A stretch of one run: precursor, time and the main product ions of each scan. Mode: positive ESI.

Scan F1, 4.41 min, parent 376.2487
 m/z (Th) abundance
-------------------
 125.0307         2
 126.0151         1
 208.1172         4
 209.1021        16
 210.1040         2
 218.1017         7
 219.0893         3
 274.1713         1
 275.1555        10
 276.1596         2
 292.1839        32
 293.1697        17
 294.1755         2
 302.1689        29
 303.1731         5
 343.2141         1
 358.2347         3
 376.2484       100

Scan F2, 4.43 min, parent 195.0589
 m/z (Th) abundance
-------------------
  83.0097         6
  90.9006         4
 110.0274        21
 123.0013        14
 132.9186         9
 138.0280       100
 150.9333         4
 195.0591        26

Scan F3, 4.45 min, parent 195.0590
 m/z (Th) abundance
-------------------
  83.0090         7
 108.9955         3
 110.0269        17
 123.0012         9
 132.9186         5
 138.0276       100
 139.0316         7
 142.9142         4
 150.9320         7
 195.0591        26

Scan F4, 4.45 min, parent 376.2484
 m/z (Th) abundance
-------------------
 110.0264         4
 125.0303         2
 149.0252         3
 208.1149         4
 209.1026        15
 210.0999         3
 218.1020         7
 219.0915         2
 231.0962         2
 275.1534         9
 276.1555         2
 292.1828        21
 292.9660         4
 293.1703        17
 302.1693        18
 303.1711         8
 358.2343         5
 376.2489       100

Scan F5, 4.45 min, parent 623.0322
 m/z (Th) abundance
-------------------
 289.9252         5
 331.9370         8
 351.9482         6
 393.9604        16
 413.9684        11
 415.9628         9
 455.9803        12
 475.9861        14
 477.9836        29
 540.0027        77
 541.0062         7
 558.0148        27
 623.0312       100

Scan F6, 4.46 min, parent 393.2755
 m/z (Th) abundance
-------------------
 110.0274         4
 120.0379         5
 209.1019         6
 292.1857         8
 293.1693         4
 302.1674        12
 376.2477       100
 377.2499        23
 378.2498         4

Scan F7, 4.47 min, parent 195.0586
 m/z (Th) abundance
-------------------
  83.0107         6
 110.0274        21
 123.0008         9
 132.9191         8
 138.0279       100
 139.0283         4
 142.9153         3
 150.9331         7
 195.0584        22

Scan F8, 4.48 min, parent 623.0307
 m/z (Th) abundance
-------------------
 269.9144         5
 289.9240         5
 290.9091         5
 291.9207         5
 329.9428         5
 331.9393         9
 351.9466         6
 353.9457         4
 393.9609        17
 413.9673        14
 415.9632        12
 455.9834        17
 475.9875        18
 477.9834        30
 540.0024        88
 541.0060        11
 558.0134        29
 623.0324       100

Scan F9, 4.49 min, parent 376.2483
 m/z (Th) abundance
-------------------
  84.0299         4
 110.0277         3
 120.0367         2
 125.0297         4
 149.0243         2
 208.1198         6
 209.1000        17
 210.0883         3
 218.1022         5
 219.0874         4
 275.1593         9
 292.1843        27
 293.1671        17
 294.1721         2
 302.1681        34
 303.1739         8
 358.2390         4
 376.2474       100

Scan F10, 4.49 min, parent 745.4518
 m/z (Th) abundance
-------------------
  86.0467         4
 129.0603         5
 183.1200         3
 185.1036         5
 229.1315         3
 252.1146         4
 335.1553         4
 398.2316        23
 399.2376        15
 412.2363         3
 432.1631         4
 437.1969         4
 480.2248         3
 483.2807         3
 507.2614         4
 745.4520       100

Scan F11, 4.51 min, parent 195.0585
 m/z (Th) abundance
-------------------
  83.0102         8
  90.8985         3
 110.0272        29
 123.0008         8
 132.9191         9
 138.0277       100
 139.0305         8
 150.9332         9
 195.0582        30

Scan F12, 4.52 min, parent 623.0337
 m/z (Th) abundance
-------------------
 289.9267         4
 291.9216         4
 329.9431         4
 331.9401         6
 351.9464         5
 393.9608        13
 413.9677         9
 415.9643        11
 455.9803        11
 457.9750         4
 475.9866        13
 477.9841        30
 540.0028        79
 541.0076         9
 558.0159        29
 623.0334       100

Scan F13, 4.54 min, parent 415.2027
 m/z (Th) abundance
-------------------
  91.0054         5
 107.0406        12
 119.0438       100
 120.0465         9
 135.0413        17
 259.1052         3
 292.9699         3
 354.1943         3
 371.1978         5

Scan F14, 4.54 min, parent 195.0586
 m/z (Th) abundance
-------------------
  83.0092         7
 110.0266        31
 120.9868         6
 123.0015        16
 130.9221         3
 132.9193         5
 138.0280       100
 139.0295         5
 150.9345         8
 195.0585        31

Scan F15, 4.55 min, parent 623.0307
 m/z (Th) abundance
-------------------
 289.9218         5
 331.9383         9
 351.9478         7
 393.9604        16
 413.9655        10
 415.9654         9
 455.9795        15
 457.9791         5
 475.9881        17
 477.9830        30
 540.0026        79
 541.0052        10
 558.0135        28
 559.0142         4
 623.0316       100

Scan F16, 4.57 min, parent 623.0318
 m/z (Th) abundance
-------------------
 289.9272         4
 331.9392         8
 333.9350         4
 351.9473         8
 393.9600        15
 395.9537         4
 413.9679        11
 415.9626        10
 455.9802        14
 457.9783         6
 475.9861        18
 477.9841        29
 478.9818         4
 540.0033        85
 541.0073        11
 558.0146        30
 559.0187         4
 623.0317       100

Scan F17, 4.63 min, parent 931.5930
 m/z (Th) abundance
-------------------
  86.0463         6
 155.0441         1
 274.1435         2
 325.1967         4
 326.2002         3
 341.1770         1
 377.1686         5
 378.1759         2
 438.2899         1
 439.2863         4
 577.3827         2
 666.4377         1
 667.4274         1
 772.5017         2
 818.5026         4
 819.5054         2
 820.5117         1
 931.5927       100

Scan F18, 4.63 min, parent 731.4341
 m/z (Th) abundance
-------------------
  72.0281         2
 229.1293         1
 245.0918         1
 369.1826         2
 418.2205         2
 428.2054         2
 437.2675         5
 504.5710         1
 505.2672         2
 572.3411         3
 600.3514         2
 618.3499        17
 619.3660         6
 731.4374       100

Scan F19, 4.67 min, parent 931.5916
 m/z (Th) abundance
-------------------
  86.0464         3
 120.0373         2
 155.0447         2
 295.1818         3
 297.1992         4
 325.1973         6
 326.2003         2
 377.1717         6
 378.1729         5
 379.1771         2
 395.2629         2
 438.2876         9
 439.2977         2
 576.3779         2
 666.4266         3
 818.5015         2
 819.5084         2
 931.5898       100

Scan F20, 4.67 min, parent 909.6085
 m/z (Th) abundance
-------------------
 154.0901         9
 182.0866        45
 267.1869        12
 272.1391        10
 295.1849        56
 366.2576        10
 394.2604        54
 477.3034        45
 478.3043        20
 479.3094        10
 495.3113        38
 496.3157        13
 576.3745       100
 577.3727        25
 594.3863        23
 665.4251        50
 666.4258        18
 778.5046        11

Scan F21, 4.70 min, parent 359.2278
 m/z (Th) abundance
-------------------
  84.0284         5
 110.0274         3
 129.0634         3
 132.9945         3
 142.0539         4
 163.0418        13
 187.0702         5
 235.1470         4
 274.9601         5
 292.9650        10
 359.2286       100

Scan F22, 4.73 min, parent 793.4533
 m/z (Th) abundance
-------------------
 110.0273        14
 172.9583         6
 437.1976         6
 453.0769         5
 568.3095         6
 646.3842        12
 791.4635         5
 793.4554       100

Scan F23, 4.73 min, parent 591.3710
 m/z (Th) abundance
-------------------
  84.0337         5
 159.0533         4
 223.1565         5
 252.0970         6
 319.1828         7
 337.0913        11
 365.1941        20
 449.2045         4
 478.2205         5
 478.2868        55
 479.2882        19
 480.2888         8
 591.3738       100

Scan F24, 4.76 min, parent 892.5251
 m/z (Th) abundance
-------------------
 182.0849         1
 295.1884         1
 320.1445         1
 321.1535         1
 325.2016         1
 384.1782         1
 438.2887         1
 439.2873         1
 477.3113         1
 681.4028         1
 745.4514         9
 746.4513         4
 747.4601         1
 892.5220       100

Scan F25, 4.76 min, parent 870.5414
 m/z (Th) abundance
-------------------
  86.0464        27
 155.0459        14
 297.1992         7
 320.1450        99
 321.1483        24
 322.1514         4
 325.1973        95
 326.1993        15
 410.2943         6
 433.2403        12
 438.2892       100
 439.2914        26
 440.2966         7
 551.3788        29
 552.3809        10

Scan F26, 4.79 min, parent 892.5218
 m/z (Th) abundance
-------------------
  70.0093         2
  86.0477         1
 116.0257         1
 320.1463         4
 321.1422         2
 322.1453         1
 325.1917         1
 438.2871         2
 439.2950         2
 745.4521         9
 746.4461         3
 748.4653         1
 892.5228       100

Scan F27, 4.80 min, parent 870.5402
 m/z (Th) abundance
-------------------
  70.0115         7
  86.0468        25
 154.9475         5
 155.0473        10
 297.1967         9
 320.1453       100
 321.1515        14
 322.1504         4
 323.1487         4
 325.1954        78
 326.2029        11
 337.0934         5
 433.2330        10
 438.2879        97
 439.2946        18
 551.3831        17
 552.3823         7
 648.4276         5

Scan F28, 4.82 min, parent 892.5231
 m/z (Th) abundance
-------------------
 154.9484         2
 235.1223         6
 263.1143         2
 320.1399         9
 321.1425         4
 326.2028         4
 348.2163         8
 383.2306         3
 439.2943         3
 461.3062        11
 627.3641         3
 745.4567        13
 746.4470         4
 892.5225       100

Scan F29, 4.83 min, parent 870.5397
 m/z (Th) abundance
-------------------
  86.0459        20
 155.0422        10
 223.0879         5
 297.1918         8
 309.1393         5
 320.1445        95
 321.1509        15
 325.1985        69
 326.2015        19
 433.2354        10
 438.2876       100
 439.2934        31
 440.2900         6
 519.2643         8
 551.3718        11
 552.3781         8
 868.4745         5

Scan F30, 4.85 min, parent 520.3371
 m/z (Th) abundance
-------------------
  86.0463         5
 104.0619        28
 104.9482         3
 105.0681         4
 109.0577         3
 124.9583         7
 127.0504         3
 184.0426       100
 185.0466         9
 337.2566         3
 502.3179         3
 520.3367        18

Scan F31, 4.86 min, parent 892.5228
 m/z (Th) abundance
-------------------
 320.1423        21
 383.2243         6
 437.1911         6
 461.3111         7
 745.4461         8
 749.0613         5
 892.5262       100

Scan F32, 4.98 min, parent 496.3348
 m/z (Th) abundance
-------------------
  86.0470         5
 104.0613        30
 104.9474         7
 124.9571         7
 128.9138         3
 184.0431       100
 185.0462        12
 258.0937         5
 313.2564         9
 496.3331        20

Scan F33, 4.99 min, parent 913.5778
 m/z (Th) abundance
-------------------
 328.1390         5
 366.2693         5
 479.3102         5
 479.3564         5
 577.3780         5
 913.5808       100

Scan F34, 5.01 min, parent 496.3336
 m/z (Th) abundance
-------------------
  83.0353         5
  86.0469         8
 104.0616        12
 104.9487         8
 163.0038         6
 166.0646         6
 184.0431       100
 184.8584         8
 185.0447         8
 258.0899         5
 313.2555        10
 364.1666         5
 479.3268         4
 493.2772         7
 496.3365        20

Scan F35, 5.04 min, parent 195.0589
 m/z (Th) abundance
-------------------
  83.0087        11
 108.9959         3
 110.0268        28
 116.9458         6
 123.0008        15
 132.9194         9
 134.9570         3
 138.0287       100
 139.0305         4
 150.9332         9
 195.0595        38

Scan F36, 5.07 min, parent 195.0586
 m/z (Th) abundance
-------------------
  83.0110         5
  84.0307         3
  90.8993         5
 110.0267        13
 123.0021        16
 132.9191         7
 138.0275       100
 139.0291         8
 150.9333         5
 195.0593        26

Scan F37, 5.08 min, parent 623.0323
 m/z (Th) abundance
-------------------
 287.9311         4
 289.9270         5
 329.9453         5
 331.9404         9
 349.9486         4
 351.9465         7
 353.9433         6
 391.9653         4
 393.9630        13
 413.9686        12
 415.9632         9
 455.9807        13
 475.9875        18
 477.9828        29
 540.0040        81
 541.0062         6
 558.0140        29
 623.0331       100

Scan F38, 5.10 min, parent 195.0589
 m/z (Th) abundance
-------------------
  83.0098         8
  90.8980         3
  98.9282         4
 108.9957         4
 110.0289        25
 123.0005        12
 132.9180         6
 138.0275       100
 139.0305         7
 150.9320        17
 195.0594        32

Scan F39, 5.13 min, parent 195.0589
 m/z (Th) abundance
-------------------
  83.0120         6
 110.0267        20
 111.0105         5
 123.0009        14
 138.0280       100
 150.9318         5
 154.0398         4
 195.0582        12

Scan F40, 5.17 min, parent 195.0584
 m/z (Th) abundance
-------------------
  68.9892         8
  83.0105         6
 110.0259        33
 123.0021        15
 132.9184         6
 138.0277       100
 139.0320         8
 150.9321         4
 178.0509         4
 195.0575        32

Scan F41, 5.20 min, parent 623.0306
 m/z (Th) abundance
-------------------
 289.9255         7
 291.9241         5
 329.9414         4
 331.9395         8
 333.9349         4
 351.9480         6
 353.9419         6
 393.9588        18
 413.9665        10
 415.9627        14
 455.9831        15
 475.9859        18
 477.9815        31
 478.9822         5
 540.0032        84
 541.0042         9
 558.0140        32
 623.0321       100

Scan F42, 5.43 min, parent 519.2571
 m/z (Th) abundance
-------------------
 104.9468         2
 107.9234         1
 128.9130         3
 184.0406         1
 186.9645         3
 268.9785         1
 307.0950         1
 363.1530         1
 364.1673         1
 517.3684        17
 519.2572       100

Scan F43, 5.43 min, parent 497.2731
 m/z (Th) abundance
-------------------
 104.9486        12
 186.9621         5
 268.0105         5
 289.0872         5
 365.1720         6
 441.2103        31
 442.2130         8
 495.2453         6
 497.2742       100

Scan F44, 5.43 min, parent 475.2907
 m/z (Th) abundance
-------------------
 104.9454         3
 159.0800         4
 224.9156         4
 251.0234        70
 252.0295        14
 307.0928       100
 308.0932        16
 325.1040         4
 363.1595        77
 364.1596        29
 365.1693         9
 419.2325         7
 473.3348        62

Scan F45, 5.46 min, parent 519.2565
 m/z (Th) abundance
-------------------
 186.9661         2
 517.3672        51
 519.2574       100

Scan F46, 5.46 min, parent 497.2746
 m/z (Th) abundance
-------------------
 104.9488         8
 186.9623        10
 355.1932         3
 364.1639         4
 441.2085        34
 442.2194         6
 497.2757       100

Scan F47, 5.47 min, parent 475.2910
 m/z (Th) abundance
-------------------
 251.0254        35
 252.0289         4
 307.0927        41
 308.0978         5
 363.1599        38
 364.1649         7
 473.3390       100

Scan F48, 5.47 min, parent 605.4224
 m/z (Th) abundance
-------------------
 176.0343         4
 304.9530         4
 337.0978         4
 363.1602         4
 519.2581        50
 520.2603        51
 521.2574        13
 605.4206       100

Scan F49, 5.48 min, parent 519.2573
 m/z (Th) abundance
-------------------
 104.9456         1
 128.9136         2
 186.9660         1
 517.3674        36
 519.2565       100

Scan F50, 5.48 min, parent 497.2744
 m/z (Th) abundance
-------------------
 104.9475         7
 186.9660         4
 253.0294         3
 268.9797         3
 441.2085        33
 442.2097         5
 497.2734       100

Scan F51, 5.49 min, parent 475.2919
 m/z (Th) abundance
-------------------
 251.0247        52
 252.0288         6
 307.0931        54
 308.1013         7
 363.1611        45
 364.1630        12
 419.2241         5
 473.3398       100

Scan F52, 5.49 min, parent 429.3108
 m/z (Th) abundance
-------------------
 104.9465         7
 186.9637         2
 262.9614         2
 268.9809         1
 324.3098        13
 325.3104         2
 333.0565         1
 343.2098         1
 429.3103       100

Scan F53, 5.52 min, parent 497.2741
 m/z (Th) abundance
-------------------
  82.8956         2
 122.9999         2
 128.9133         4
 182.9270         2
 186.9670         2
 365.1604         3
 385.1427         4
 441.2065        32
 442.2178         5
 497.2749       100

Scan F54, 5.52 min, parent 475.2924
 m/z (Th) abundance
-------------------
 174.9857         3
 251.0246        76
 252.0266        13
 307.0936       100
 308.0965        15
 363.1614        66
 364.1633        15
 419.2275         6
 473.3391        35

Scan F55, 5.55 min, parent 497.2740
 m/z (Th) abundance
-------------------
 104.9478         1
 128.9161         1
 176.0337         1
 186.9642         1
 307.0939         1
 308.0932         1
 309.1049         1
 364.1609         1
 365.1679         2
 385.1460         2
 441.2105        22
 442.2137         6
 443.2139         1
 497.2744       100

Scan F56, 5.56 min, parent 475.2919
 m/z (Th) abundance
-------------------
 147.0792         6
 251.0246        90
 252.0268        13
 307.0930       100
 308.0966        18
 363.1604        94
 364.1643        18
 419.2286         9
 420.2284         3
 473.3394        12

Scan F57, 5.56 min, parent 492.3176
 m/z (Th) abundance
-------------------
 251.0255        30
 252.0271         7
 307.0938        74
 308.0952        15
 363.1607       100
 364.1630        29
 365.1646         6
 419.2263        24
 420.2302        11
 441.2103         6
 475.2914         3

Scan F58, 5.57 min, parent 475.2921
 m/z (Th) abundance
-------------------
 251.0245        95
 252.0283        17
 307.0927       100
 308.0971        17
 363.1599        88
 364.1623        19
 365.1689         3
 419.2268         7
 473.3412        12

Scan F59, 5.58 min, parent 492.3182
 m/z (Th) abundance
-------------------
 251.0244        30
 252.0287         3
 307.0928        75
 308.0956        13
 309.1000         3
 363.1595       100
 364.1636        28
 365.1631         5
 419.2276        23
 420.2295         7
 441.2100         7
 475.2959         5

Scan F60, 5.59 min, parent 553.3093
 m/z (Th) abundance
-------------------
 228.9594         6
 251.0243        16
 307.0917        41
 308.0972        11
 363.1599       100
 364.1618        19
 419.2277        27
 420.2311        12
 475.2970         5
 497.2760         4
 550.6183         4

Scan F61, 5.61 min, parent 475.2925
 m/z (Th) abundance
-------------------
 251.0252       100
 252.0301        13
 307.0937        90
 308.0972        14
 363.1608        81
 364.1629        16
 365.1679         5
 419.2250         9
 473.3402        10

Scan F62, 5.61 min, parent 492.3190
 m/z (Th) abundance
-------------------
 104.9480         4
 186.9684         4
 251.0242        31
 268.9769         3
 307.0919        53
 308.0995         9
 363.1606       100
 364.1627        19
 365.1678         6
 419.2286        23
 420.2325         3
 475.2900         6

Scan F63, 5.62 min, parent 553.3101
 m/z (Th) abundance
-------------------
 228.9615         5
 251.0264        17
 307.0931        39
 308.0986         7
 363.1594       100
 364.1615        16
 365.1701         4
 419.2239        17
 420.2233         5
 475.2896         8

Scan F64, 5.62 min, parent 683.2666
 m/z (Th) abundance
-------------------
 128.9137         6
 188.9360         5
 228.9630        10
 312.0711         4
 345.1461         4
 363.1581         4
 437.1873         4
 498.2850         4
 519.2569       100
 520.2603        24
 601.2681         4

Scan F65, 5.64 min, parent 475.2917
 m/z (Th) abundance
-------------------
 251.0255        82
 252.0276        19
 307.0921        75
 308.0963        22
 323.1590         3
 363.1600       100
 364.1636        22
 419.2198         4

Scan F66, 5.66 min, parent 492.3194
 m/z (Th) abundance
-------------------
 104.9467        14
 162.0185         6
 184.8598         5
 186.9663        18
 244.9319         6
 251.0255        23
 252.0253        10
 268.9814         6
 307.0909        64
 308.0980        12
 325.1033         5
 363.1604       100
 364.1615        34
 419.2301        20
 420.2299        10
 441.2099         4
 475.2936         5
 489.3003         5

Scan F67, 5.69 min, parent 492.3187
 m/z (Th) abundance
-------------------
 104.9468        14
 128.9130        13
 147.0804         6
 162.0154         8
 162.9158         4
 186.9663         8
 244.9304         6
 251.0236        34
 266.8699         6
 307.0933        58
 353.0720         4
 363.1602       100
 364.1606        25
 365.1641         6
 419.2258        23
 475.2915         7
 489.3629        13
 490.3641         7

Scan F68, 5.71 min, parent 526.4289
 m/z (Th) abundance
-------------------
  89.0108        77
 104.9499        12
 128.9130        11
 133.0466       100
 134.0489        14
 151.0598         8
 177.0812        42
 198.8960         7
 221.1113        13
 228.9685        15
 239.1270         8
 327.1873        63
 443.3292        42

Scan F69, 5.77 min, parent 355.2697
 m/z (Th) abundance
-------------------
  80.8968         4
 104.9469        12
 107.9231         7
 186.9604         5
 189.9401         4
 355.2698       100

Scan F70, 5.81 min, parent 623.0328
 m/z (Th) abundance
-------------------
 204.9426         4
 228.9599        10
 290.9054         4
 333.9354         4
 351.9454         8
 393.9639        14
 413.9649         8
 415.9679        10
 455.9795        12
 457.9792         5
 475.9890        17
 477.9806        27
 540.0045        80
 541.0067         7
 558.0141        28
 559.0190         5
 619.4460         4
 623.0326       100

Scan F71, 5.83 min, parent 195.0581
 m/z (Th) abundance
-------------------
  83.0079         4
 110.0291        15
 123.0022         7
 138.0275       100
 141.0195         4
 150.9336         4
 195.0591        22

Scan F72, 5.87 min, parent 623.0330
 m/z (Th) abundance
-------------------
 228.9582         9
 287.9333         5
 289.9230         7
 331.9379         4
 351.9423         6
 391.9680         5
 393.9575        10
 395.9586         6
 413.9691         8
 415.9653         7
 455.9799        13
 475.9881        17
 477.9850        27
 478.9857         5
 540.0026        71
 541.0001         8
 558.0154        31
 623.0316       100

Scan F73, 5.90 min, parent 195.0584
 m/z (Th) abundance
-------------------
  83.0100        11
  84.0132         5
 110.0266        23
 123.0015        20
 132.9187         4
 138.0276       100
 139.0294         7
 195.0590        23

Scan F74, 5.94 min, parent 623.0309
 m/z (Th) abundance
-------------------
 228.9587         9
 269.9156         5
 289.9252         9
 291.9255         4
 331.9391        12
 353.9425         5
 393.9597        15
 413.9667        10
 415.9646        14
 455.9783        12
 457.9754         5
 475.9873        18
 477.9823        33
 540.0015        89
 541.0043        10
 558.0135        31
 559.0200         6
 623.0323       100

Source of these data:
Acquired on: impact HD
Run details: extract: 50% methanol-water; time: 48 h; run type: medium control; treatment: coffee extract; medium: diluted BHI; setting: anaerobic
Dataset: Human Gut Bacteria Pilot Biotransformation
